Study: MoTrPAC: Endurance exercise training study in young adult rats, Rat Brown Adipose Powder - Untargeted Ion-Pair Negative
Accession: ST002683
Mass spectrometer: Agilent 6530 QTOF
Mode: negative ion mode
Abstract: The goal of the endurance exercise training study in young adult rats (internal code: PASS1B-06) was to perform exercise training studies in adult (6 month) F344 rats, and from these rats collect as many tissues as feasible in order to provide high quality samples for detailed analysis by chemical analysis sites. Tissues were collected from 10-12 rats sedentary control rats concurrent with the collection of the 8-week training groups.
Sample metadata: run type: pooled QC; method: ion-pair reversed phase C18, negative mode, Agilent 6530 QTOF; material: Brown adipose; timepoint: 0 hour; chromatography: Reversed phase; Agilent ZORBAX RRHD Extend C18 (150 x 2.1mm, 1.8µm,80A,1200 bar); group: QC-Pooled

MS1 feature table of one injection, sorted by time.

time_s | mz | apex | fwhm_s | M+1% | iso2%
931 | 439.274 | 6.1e3 | 5 | - | -
931 | 413.291 | 5.9e3 | 5 | - | -
931 | 1120.666 | 5.7e3 | 5 | 51 | -
931 | 1179.630 | 2.5e3 | 6 | 76 | 41
931 | 444.308 | 2.5e3 | 5 | - | -
931 | 911.496 | 2.1e3 | 5 | - | -
932 | 766.301 | 5.1e3 | 5 | 33 | 15
932 | 763.325 | 2.7e3 | 5 | 51 | -
932 | 313.171 | 2.2e3 | 23 | - | -
933 | 1109.186 | 9.7e3 | 8 | 42 | 13
933 | 241.218 | 8.9e3 | 5 | 21 | -
933 | 1194.162 | 6.5e3 | 7 | 38 | 15
933 | 1058.593 | 4.6e3 | 5 | - | -
933 | 743.447 | 4.4e3 | 8 | 45 | -
933 | 483.300 | 3.7e3 | 6 | - | -
933 | 518.286 | 2.8e3 | 5 | - | -
933 | 576.363 | 2.6e3 | 9 | - | -
933 | 499.279 | 2.5e3 | 5 | - | -
933 | 1143.568 | 2.4e3 | 5 | - | -
934 | 606.239 | 6.4e3 | 6 | 26 | -
934 | 691.216 | 5.7e3 | 6 | 19 | -
934 | 925.541 | 3.9e3 | 3 | - | -
934 | 527.327 | 2.9e3 | 6 | - | -
934 | 529.435 | 2.4e3 | 4 | - | -
935 | 538.351 | 8.3e3 | 7 | 32 | -
935 | 470.214 | 6.4e3 | 5 | - | -
935 | 798.566 | 4.6e3 | 5 | 43 | -
935 | 467.240 | 4.5e3 | 5 | 33 | -
935 | 776.193 | 4.0e3 | 5 | - | -
935 | 782.570 | 2.9e3 | 4 | - | -
935 | 504.309 | 2.9e3 | 5 | - | -
935 | 824.590 | 2.8e3 | 6 | 56 | -
935 | 861.172 | 2.8e3 | 7 | - | -
935 | 946.149 | 2.6e3 | 7 | - | -
936 | 623.417 | 1.0e4 | 7 | 44 | -
936 | 485.145 | 5.9e3 | 5 | - | -
936 | 737.487 | 5.5e3 | 5 | 49 | -
936 | 63.993 | 3.3e3 | 9 | - | -
936 | 487.140 | 2.8e3 | 5 | - | -
936 | 796.259 | 2.7e3 | 6 | - | -
